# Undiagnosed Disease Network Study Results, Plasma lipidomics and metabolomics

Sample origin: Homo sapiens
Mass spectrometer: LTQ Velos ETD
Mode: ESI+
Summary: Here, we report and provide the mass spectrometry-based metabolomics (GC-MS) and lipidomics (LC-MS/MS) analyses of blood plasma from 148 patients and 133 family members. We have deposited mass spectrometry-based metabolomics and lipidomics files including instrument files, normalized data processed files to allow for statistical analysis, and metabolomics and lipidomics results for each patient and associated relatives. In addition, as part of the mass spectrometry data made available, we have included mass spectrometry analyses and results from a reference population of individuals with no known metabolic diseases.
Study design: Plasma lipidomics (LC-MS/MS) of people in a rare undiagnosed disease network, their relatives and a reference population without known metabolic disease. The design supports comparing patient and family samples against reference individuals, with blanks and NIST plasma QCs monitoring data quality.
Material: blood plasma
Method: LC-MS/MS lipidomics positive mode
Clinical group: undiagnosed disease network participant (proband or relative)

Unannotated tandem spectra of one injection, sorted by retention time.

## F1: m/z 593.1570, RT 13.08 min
- over 50%: 354.9945 584.8216
- 10 to 50%: 370.9763 508.0836 533.4406 535.1757 557.5071 574.5330 575.3901
- up to 10%: 162.8909 209.2568 267.0017 341.2322 347.2512 419.1825 421.0770 450.2542 457.1556 458.8405 461.3882 463.2852 479.0812 489.1022 499.3095 504.5394 505.3832 519.0886 529.9172 532.7916 534.5098 546.6278 547.7939 548.7090 563.0054 576.3308 577.1263

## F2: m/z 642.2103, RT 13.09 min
- over 50%: 355.0705
- 10 to 50%: 237.0801 281.0513 285.0108 299.0647
- up to 10%: 177.9657 202.8105 218.8381 253.2930 266.9993 313.3018 333.6560 341.0208 359.0268 374.2532 382.0974 461.3013

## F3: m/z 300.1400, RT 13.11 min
- over 50%: 282.2213 283.1860
- 10 to 50%: 137.1378 158.8156 232.0668 240.0919 258.1006 259.1272 263.8827 272.1570
- up to 10%: 102.1254 113.9904 123.0233 137.9284 146.0184 156.1847 161.0486 164.9139 168.0396 191.1138 207.2318 209.1690 212.0839 217.0190 224.0403 226.1844 232.7880 244.9524 246.2706 256.0898 260.1661 271.0830 284.1834

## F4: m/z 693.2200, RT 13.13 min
- over 50%: 674.4182 675.4224
- 10 to 50%: 373.1593 505.3831 545.6556 556.9109 604.5316 607.7409 632.5225 633.2977 634.3901 635.3816 647.3865 650.6189 676.4894
- up to 10%: 296.2662 297.3043 335.2537 353.1155 357.2783 359.2455 392.4701 414.3442 510.2086 531.3125 561.3642 577.3173 595.4667 611.2756 618.5485 629.4479 630.8820 637.3640 657.7000 662.3467 666.4514

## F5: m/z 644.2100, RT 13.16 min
- over 50%: 594.9649
- 10 to 50%: 355.0722 356.0395 356.9879 371.0860 372.0508 373.0146 447.0279 609.1219
- up to 10%: 223.0027 225.2189 237.1756 431.0549 445.0810 507.8633 578.0701 579.1032 593.5732 600.6263 613.4354 625.4510 626.4111 627.4514

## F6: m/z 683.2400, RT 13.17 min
- over 50%: 598.2250 623.4142 625.4637 664.8130 665.6188
- 10 to 50%: 251.1486 275.3322 293.2003 345.2823 349.3166 357.3071 367.3715 383.3237 398.0296 429.4207 437.4919 493.4012 494.4272 495.1914 513.3266 555.8749 558.5875 571.2491 589.6403 598.9392 609.4944 616.0564 627.3452 629.4543 639.5306 641.6088 647.4058 648.3632 651.7475 666.6180 674.6301

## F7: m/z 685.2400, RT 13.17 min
- over 50%: 112.0906 133.0866 140.1412 320.7517 341.6893 570.4009 627.4388 668.4383
- 10 to 50%: 100.1092 105.9432 359.4139 359.4289 446.0276 533.9166

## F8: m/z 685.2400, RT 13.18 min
- over 50%: 667.4319 668.4506
- 10 to 50%: 341.0249 429.0915 429.9415 569.9238 600.1437 600.9320 625.1566 627.3646 666.7844
- up to 10%: 239.0166 252.9247 267.1287 321.2939 325.0321 381.1739 405.4261 471.1699 492.2778 515.2578 549.0775 552.9896 570.6232 571.3938 579.3343 585.1521 593.2812 597.0590 611.4399 626.3586 639.6136 641.4883 649.4488 665.2906 680.4091

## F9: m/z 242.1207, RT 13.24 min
- over 50%: 182.1349 224.1426
- 10 to 50%: 142.0739 183.0020 205.2626 224.7862
- up to 10%: 81.0732 96.0922 98.0963 111.0710 112.1075 134.0258 137.1532 164.1230 165.1564 169.0421 171.2211 179.0060 212.9970 214.9600

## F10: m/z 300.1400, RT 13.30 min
- over 50%: 282.2660 283.1991
- 10 to 50%: 99.0181 101.0191 125.1354 138.0833 188.1009 240.0381 241.9992 243.0563 254.2014 258.2345 265.2766
- up to 10%: 95.1151 105.1199 119.1119 152.0501 175.1616 180.9959 182.9883 187.2082 199.0463 201.0583 208.1276 226.2059 245.1456 254.9233 272.0832 284.1168

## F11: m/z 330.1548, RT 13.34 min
- over 50%: 207.0488
- 10 to 50%: 185.9979 268.1768 269.2849 272.1653 312.2038 313.1537
- up to 10%: 98.9430 101.1075 137.0168 165.1033 169.1788 175.1613 180.1317 186.9711 188.0565 197.1700 203.0721 208.9359 213.0850 229.0143 245.0014 253.0279 255.2095 258.0452 267.2579 270.0905 271.3153 273.1173 279.1893 285.1140 287.1881 288.1461 294.9912 299.0451 311.3037

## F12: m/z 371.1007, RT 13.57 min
- over 50%: 266.9991 285.0098 355.0701
- up to 10%: 149.0450 268.9786 281.0513 299.0621 339.0389

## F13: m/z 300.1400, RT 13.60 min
- over 50%: 282.3409 283.0539
- 10 to 50%: 72.0900 113.0533 140.1057 167.9873 185.1350 240.0623 240.9309 260.1732 265.1339
- up to 10%: 99.0659 108.9358 128.1416 132.9851 136.0538 147.0375 155.0077 158.9566 172.1376 178.9630 190.0699 191.1147 198.0744 199.8555 210.1817 212.1751 223.0708 225.2135 242.2412 255.2714 257.0438 258.9340 264.3152 281.0758 296.9774

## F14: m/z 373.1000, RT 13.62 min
- over 50%: 287.0071 357.0681
- 10 to 50%: 266.9995 268.9962 285.0094 286.0110
- up to 10%: 156.8782 186.0596 234.1457 268.0003 270.0692 283.0503 301.0569 304.2289 308.8637 341.0368 356.0576 359.9175

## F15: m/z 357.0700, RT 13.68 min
- over 50%: 268.9997
- 10 to 50%: 209.0639 265.3027 266.9643 268.0016 283.1509 286.9733 339.2635 340.8627
- up to 10%: 113.0033 118.9721 123.0000 137.0642 145.0926 151.0088 152.0031 153.1551 155.0649 157.0566 175.0519 199.0719 211.0903 230.9065 253.0950 264.0505 270.0092 270.9579 275.2031 284.9406 297.1662 298.2092 299.0822 301.0572 311.1504 311.9064 314.2785

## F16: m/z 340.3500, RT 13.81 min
- over 50%: 305.2749 323.2766
- 10 to 50%: 322.2729
- up to 10%: 199.1141 213.0827 242.1603 255.1237 256.2267 270.2870 284.3124 303.3587 304.3535

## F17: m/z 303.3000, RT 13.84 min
- over 50%: 135.0826 149.0581 163.1190 177.1472
- 10 to 50%: 81.0841 95.0733 107.0385 109.0548 121.0977 123.0672 137.0406 151.1057 165.1453 191.1456 193.1573 205.1436 207.1696 219.1326 221.2328 233.2146 247.2398
- up to 10%: 83.0971 85.0915 93.0140 111.0626 125.0522 179.0564 235.2702 257.3090 275.3347 285.2796 286.2372

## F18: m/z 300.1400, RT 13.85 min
- over 50%: 254.2198 283.1850
- 10 to 50%: 85.0906 114.0388 168.1596 182.1824 187.1884 225.2380 242.8259 245.0990 264.1047 272.2778 281.1484 282.3442
- up to 10%: 111.0785 152.1688 198.1832 199.0016 209.0387 238.2141 255.2628 265.1288 269.1568

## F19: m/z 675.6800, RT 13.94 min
- over 50%: 183.9453
- 10 to 50%: 184.9501 185.9892 338.2397 657.4843
- up to 10%: 321.2948 615.3981 658.4061

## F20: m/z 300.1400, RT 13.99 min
- over 50%: 282.1505 283.1978
- 10 to 50%: 87.1089 168.0142 172.1777 178.1151 212.1541 214.9693 240.0587 242.2119 245.1062 259.1755 265.3019 269.2733
- up to 10%: 97.1117 99.1091 112.0850 114.0023 122.8960 124.0236 125.9921 128.0280 148.9350 153.1782 155.0146 159.0294 160.9605 165.0634 200.0804 207.0521 210.0286 211.1103 217.9000 221.8878 258.0079 280.1016

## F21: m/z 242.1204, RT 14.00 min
- over 50%: 224.0950
- 10 to 50%: 180.9684 182.1198 199.9250 206.1542 225.2141
- up to 10%: 71.1011 81.0292 83.0732 86.0266 92.9656 123.1381 124.0851 126.1180 127.9534 128.9986 135.1785 138.1139 156.1022 167.1397 183.2105 186.1832 192.0220 196.1671 197.2133 201.1493 207.0457 214.2567 233.0929

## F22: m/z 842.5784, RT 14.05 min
- over 50%: 823.6882 824.5966
- 10 to 50%: 306.9163 361.2526 388.0960 557.9385 574.3195 577.4757 610.2695 695.5568 710.3369 739.3831 749.5382 762.6546 779.8312 780.8499 782.3472 783.3837 796.5278 809.6651 815.3134
- up to 10%: 313.2499 481.2809 501.9857 522.4323 657.7312 757.4338 781.5161 785.4304 806.3757

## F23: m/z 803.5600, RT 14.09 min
- over 50%: 219.1744 220.1778
- 10 to 50%: 221.1812
- up to 10%: 184.0734

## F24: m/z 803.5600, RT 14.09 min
- over 50%: 219.1265 220.1366
- 10 to 50%: 221.1204 785.7983 786.4766
- up to 10%: 203.0738 204.1109 561.3229 562.3118 729.5496 730.5053 784.7704

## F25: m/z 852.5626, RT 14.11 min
- over 50%: 767.4822 834.4153 835.4774
- 10 to 50%: 363.0977 454.4531 506.1282 563.0668 579.3647 625.3260 626.1816 631.4183 667.3565 682.8105 693.2332 695.6027 702.4179 706.3485 707.4576 708.1436 708.8311 709.9069 731.2565 746.6875 756.9930 765.4141 777.5161 779.7442 791.4251 792.3680 794.5587 802.3855 807.0291 810.5171 814.3870 817.6188 842.9667

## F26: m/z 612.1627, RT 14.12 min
- over 50%: 223.0639 281.0515 355.0703
- 10 to 50%: 225.0433 299.0617
- up to 10%: 149.0452 207.0323 221.0832 266.9988 285.0095 297.0827

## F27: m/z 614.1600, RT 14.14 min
- over 50%: 223.0640 355.0710 357.0677
- 10 to 50%: 224.0636 225.0598 237.0789 281.0516 282.0524 283.0489 297.0818 299.0598 300.0626 301.0591 356.0710
- up to 10%: 179.8610 207.0313 226.0448 227.0389 286.0170 298.0820 299.0874

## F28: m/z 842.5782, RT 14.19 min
- over 50%: 757.4573
- 10 to 50%: 371.1060 530.4196 766.6939 797.7078 824.5038 825.3755
- up to 10%: 261.2025 315.1781 575.6367 685.6240 695.5779 724.7677 762.5248 774.2401 780.7604 781.8755 784.3851 796.7657 812.8489

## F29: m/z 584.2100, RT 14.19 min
- over 50%: 237.0797 239.0764
- 10 to 50%: 238.0803
- up to 10%: 311.0980 312.0990 313.0959

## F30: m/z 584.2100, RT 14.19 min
- over 50%: 535.0020
- 10 to 50%: 237.0244 239.0205
- up to 10%: 238.0212 313.0289 373.0340 533.4854

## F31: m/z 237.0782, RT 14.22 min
- over 50%: 104.1385 219.1805
- 10 to 50%: 151.1030 172.1887 191.0373 196.0195 207.0292 218.2098
- up to 10%: 83.0238 99.0946 106.9847 109.0882 110.0309 159.0130 163.1170 171.1006 175.1831 178.9636 195.0178 201.2365 223.1228 228.1542

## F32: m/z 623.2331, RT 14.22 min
- over 50%: 455.1958 511.2606
- 10 to 50%: 170.1563 239.0849 286.1552 286.8662 402.1246 416.1831 491.4480 567.3237

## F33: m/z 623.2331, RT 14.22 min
- over 50%: 567.1794
- 10 to 50%: 337.2498 415.1219 416.1795 511.2450 605.5947
- up to 10%: 203.1844 225.0348 226.1400 228.7895 239.1034 240.0335 241.1734 245.1331 269.3134 272.2389 281.0436 313.3613 335.1935 338.0543 378.7458 434.1269 465.2514 475.3068 509.2681 523.7613 538.0919 563.0477 564.4164 569.6116 571.0592 587.4212 591.5018 593.2333 604.8058 615.0978

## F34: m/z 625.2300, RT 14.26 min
- over 50%: 337.1862 387.2063 607.4233
- 10 to 50%: 159.0883 209.0228 211.1151 252.0919 267.1396 321.1031 331.0385 335.2625 339.2164 362.3043 366.2569 368.3404 371.1350 381.1712 409.0246 409.8365 421.2540 450.4239 463.1782 464.4376 474.9411 496.1637 520.1540 521.1947 539.8346 540.9601 562.7758 564.9736 568.4760 569.2839 575.3374 606.2830 617.3087

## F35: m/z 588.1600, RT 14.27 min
- over 50%: 539.0486
- 10 to 50%: 238.9921 240.9969 538.1918
- up to 10%: 237.0874 238.0157 239.9846 315.1080 375.0195 376.0731 377.0721 537.0836

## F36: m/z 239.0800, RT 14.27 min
- over 50%: 133.0691 221.2407
- 10 to 50%: 89.0860 111.0647 123.0723 124.0633 128.8458 137.1340 148.8623 151.1832 177.2281 193.0709 197.2468
- up to 10%: 99.0145 104.1291 112.9668 139.1620 157.0677 165.1114 181.1658 183.1307 207.9980 223.1088

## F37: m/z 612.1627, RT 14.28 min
- over 50%: 223.0639 281.0514 299.0618 355.0701
- 10 to 50%: 225.0433
- up to 10%: 149.0454 207.0329 221.0847 223.8808 239.0888 266.9982 285.0116 297.0816 341.0238 357.1437 371.1035 428.0195 533.1380 553.3602

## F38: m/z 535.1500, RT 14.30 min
- over 50%: 237.0794 239.0761
- 10 to 50%: 163.0602 225.0431 238.0798 311.0982 312.0982 313.0954
- up to 10%: 104.0023 149.0444 181.0707 207.0311 208.7829 209.0284 221.0842 223.0804 226.0433 227.0397 231.8818 241.0397 241.0927 243.0355 341.0167 343.0169 357.0696 361.0239 395.0945 498.5585

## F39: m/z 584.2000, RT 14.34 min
- over 50%: 237.0795 239.0759
- 10 to 50%: 238.0798
- up to 10%: 311.0980 312.0995 313.0959

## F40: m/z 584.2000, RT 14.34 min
- over 50%: 535.0162
- 10 to 50%: 237.0371 239.0271
- up to 10%: 238.0785 313.1689 373.0887
